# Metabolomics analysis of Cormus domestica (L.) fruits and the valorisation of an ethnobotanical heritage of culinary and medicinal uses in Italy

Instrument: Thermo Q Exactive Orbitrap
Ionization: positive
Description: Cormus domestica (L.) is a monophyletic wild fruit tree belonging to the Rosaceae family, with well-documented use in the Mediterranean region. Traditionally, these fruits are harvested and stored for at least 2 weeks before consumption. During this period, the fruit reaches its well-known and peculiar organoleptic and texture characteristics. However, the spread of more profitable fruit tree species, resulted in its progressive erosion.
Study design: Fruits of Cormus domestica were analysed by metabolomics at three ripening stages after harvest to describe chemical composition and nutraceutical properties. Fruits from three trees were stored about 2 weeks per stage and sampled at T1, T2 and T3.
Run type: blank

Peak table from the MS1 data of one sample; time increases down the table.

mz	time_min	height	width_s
311.1616	9.76	2.4e6	2
255.2316	9.76	1.0e6	4
411.0933	9.76	6.3e5	5
107.0490	9.76	5.2e5	3
331.1668	9.76	4.1e5	2
139.1116	9.76	1.5e6	2
318.2637	9.76	1.4e6	2
310.2373	9.76	1.4e6	2
315.1564	9.76	1.2e6	3
228.2320	9.76	1.2e6	2
357.1582	9.76	8.5e5	2
255.1928	9.76	7.2e5	3
363.1752	9.76	4.6e5	2
227.0859	9.76	4.6e5	3
455.3337	9.76	4.5e5	2
171.0232	9.76	4.2e5	2
392.2874	9.76	3.4e5	11
250.2137	9.76	3.4e5	2
313.1751	9.76	2.7e5	3
241.1789	9.76	2.6e5	1
302.2324	9.77	1.6e6	2
342.2223	9.77	1.3e6	3
334.2587	9.77	8.3e5	2
121.1010	9.77	7.6e5	3
450.3785	9.77	7.1e5	2
268.0822	9.77	6.6e5	2
171.1377	9.77	5.3e5	3
389.1113	9.77	3.4e5	2
169.0854	9.77	3.0e5	5
293.1742	9.77	8.0e5	3
338.2320	9.77	7.9e5	4
114.9612	9.77	5.0e5	3
356.2380	9.77	3.5e5	2
177.0912	9.77	3.4e5	18
205.1433	9.77	3.1e5	7
245.0505	9.77	3.1e5	90
327.2142	9.77	3.0e5	2
233.1896	9.77	2.7e5	3
247.2265	9.78	1.7e6	2
264.2531	9.78	9.5e5	2
379.2451	9.78	8.5e5	13
292.1963	9.78	5.2e5	3
236.1129	9.78	3.3e5	6
201.1482	9.78	3.0e5	12
141.0544	9.78	2.7e5	44
349.2346	9.78	1.6e6	6
107.0701	9.78	1.1e6	3
206.1663	9.78	6.4e5	3
243.1354	9.78	4.1e5	3
89.0596	9.78	3.8e5	14
292.2844	9.78	2.7e5	1
317.2085	9.79	9.1e5	9
224.0559	9.79	9.1e5	2
221.1537	9.79	3.1e5	3
371.2400	9.79	9.8e5	2
165.0911	9.79	3.6e5	4
206.0446	9.80	2.7e5	10
316.2480	9.80	1.2e6	3
190.9792	9.80	2.8e5	22
293.2085	9.81	1.9e6	4
332.2792	9.81	1.4e6	2
415.2660	9.81	6.8e5	2
371.1738	9.81	4.9e5	2
369.1250	9.81	3.7e5	2
176.9881	9.81	2.7e5	25
325.1773	9.81	1.4e6	2
377.1906	9.82	6.1e5	3
391.1066	9.82	5.5e5	2
425.2870	9.82	4.0e5	3
308.2792	9.82	3.9e5	2
330.3364	9.82	3.3e5	2
151.0963	9.82	3.2e5	6
298.3466	9.82	1.8e6	3
225.1819	9.82	5.4e5	2
291.2526	9.82	3.5e5	2
339.1926	9.82	2.9e5	2
300.2895	9.82	2.8e5	2
393.2607	9.83	1.1e6	4
143.0701	9.83	9.6e5	3
161.0806	9.83	8.3e5	3
311.1617	9.83	7.4e5	3
175.0962	9.83	5.0e5	3
143.0336	9.84	3.1e5	9
99.0803	9.84	2.9e5	5
221.1536	9.84	2.7e5	3
315.1564	9.84	2.4e6	3
293.1743	9.84	7.3e5	3
305.2086	9.84	5.5e5	11
149.0061	9.85	5.8e5	14
335.2788	9.85	5.0e5	2
352.3055	9.85	4.9e5	2
141.9584	9.86	1.8e6	23
270.3153	9.86	3.6e5	3
341.2660	9.86	2.7e5	4
427.3026	9.86	7.6e5	5
279.1929	9.86	7.0e5	4
347.2190	9.86	5.5e5	8
421.2556	9.86	2.7e5	1
113.0959	9.87	1.1e6	5
297.2036	9.87	7.7e5	3
396.3316	9.87	6.5e5	2
247.2265	9.87	4.4e5	2
395.2765	9.87	1.2e6	3
440.3578	9.87	5.4e5	2
445.3131	9.88	1.4e6	2
266.2477	9.88	4.4e5	2
226.1587	9.88	1.2e6	3
323.1979	9.89	1.3e6	2
489.3392	9.89	6.5e5	3
329.1591	9.89	4.9e5	2
396.2800	9.89	3.1e5	3
294.2121	9.89	3.1e5	2
235.2054	9.89	2.6e5	4
441.1881	9.89	1.1e6	3
301.2158	9.89	7.4e5	3
484.3842	9.89	4.1e5	2
462.3057	9.89	3.6e5	2
493.2013	9.89	3.1e5	1
168.9473	9.89	3.0e5	144
128.9795	9.89	2.7e5	15
533.3657	9.90	4.1e5	3
379.1135	9.90	4.6e5	4
369.1616	9.90	3.3e5	3
355.3681	9.90	3.2e5	2
397.2195	9.90	2.9e5	1
271.1692	9.91	6.0e5	2
149.0183	9.91	4.6e5	6
293.1510	9.92	8.1e5	2
345.2034	9.92	3.4e5	5
371.3265	9.92	2.5e6	3
351.1929	9.92	1.2e6	3
329.2105	9.92	6.8e5	3
391.1068	9.92	3.0e5	2
291.1929	9.93	2.0e6	2
313.2735	9.93	6.1e5	3
357.3473	9.93	4.7e5	3
317.1850	9.94	6.6e5	2
295.2025	9.94	4.4e5	1
400.3419	9.94	4.1e5	2
319.1461	9.95	3.6e5	2
297.1670	9.95	3.1e5	29
372.3469	9.95	6.5e5	3
115.0388	9.95	2.9e5	10
489.3394	9.95	2.9e5	2
149.0231	9.97	2.1e6	10
315.2293	9.97	1.5e6	3
293.2464	9.97	5.6e5	4
281.2086	9.97	4.9e5	11
143.0335	9.97	3.6e5	7
152.0083	9.97	2.7e5	25
341.2297	9.98	5.7e5	2
385.2558	9.98	4.0e5	2
297.2038	9.98	6.4e5	2
353.2085	9.98	5.6e5	2
293.2086	9.99	2.0e6	3
143.0353	9.99	2.8e5	3
149.0062	10.00	5.1e5	12
271.2266	10.00	4.4e5	4
591.2713	10.00	1.1e6	4
267.1929	10.00	5.3e5	3
274.1589	10.00	3.8e5	2
320.2559	10.01	1.4e6	2
351.2503	10.01	1.0e6	20
280.2634	10.01	3.1e5	2
317.1850	10.01	4.6e5	2
373.1619	10.02	1.7e6	4
428.3732	10.02	5.1e5	3
227.2003	10.02	3.9e5	5
303.1929	10.02	3.5e5	4
259.0938	10.02	2.7e5	30
319.2242	10.02	1.6e6	4
249.1823	10.02	1.5e6	2
279.1929	10.02	9.1e5	3
351.1798	10.03	4.3e5	4
261.2422	10.03	3.2e5	3
141.0907	10.03	3.1e5	2
165.9861	10.03	2.8e5	8
283.2242	10.04	2.2e6	4
228.2320	10.05	9.6e5	2
250.2139	10.05	6.3e5	2
149.0182	10.05	4.6e5	17
329.1721	10.05	3.8e5	8
165.9876	10.05	3.6e5	7
149.0070	10.06	4.6e5	3
371.2765	10.06	4.0e5	5
214.2164	10.06	3.0e5	2
411.2715	10.06	4.9e5	4
415.3027	10.07	3.1e5	4
143.0335	10.07	2.7e5	5
141.0907	10.08	3.2e5	3
287.2216	10.08	2.7e5	2
307.2242	10.09	2.2e6	3
301.2136	10.09	6.1e5	3
285.2422	10.09	6.9e5	6
307.1882	10.09	3.8e5	3
331.2842	10.09	3.2e5	2
409.2559	10.09	2.9e5	12
367.2816	10.10	7.0e5	2
311.2190	10.10	6.6e5	3
269.2086	10.10	1.1e6	3
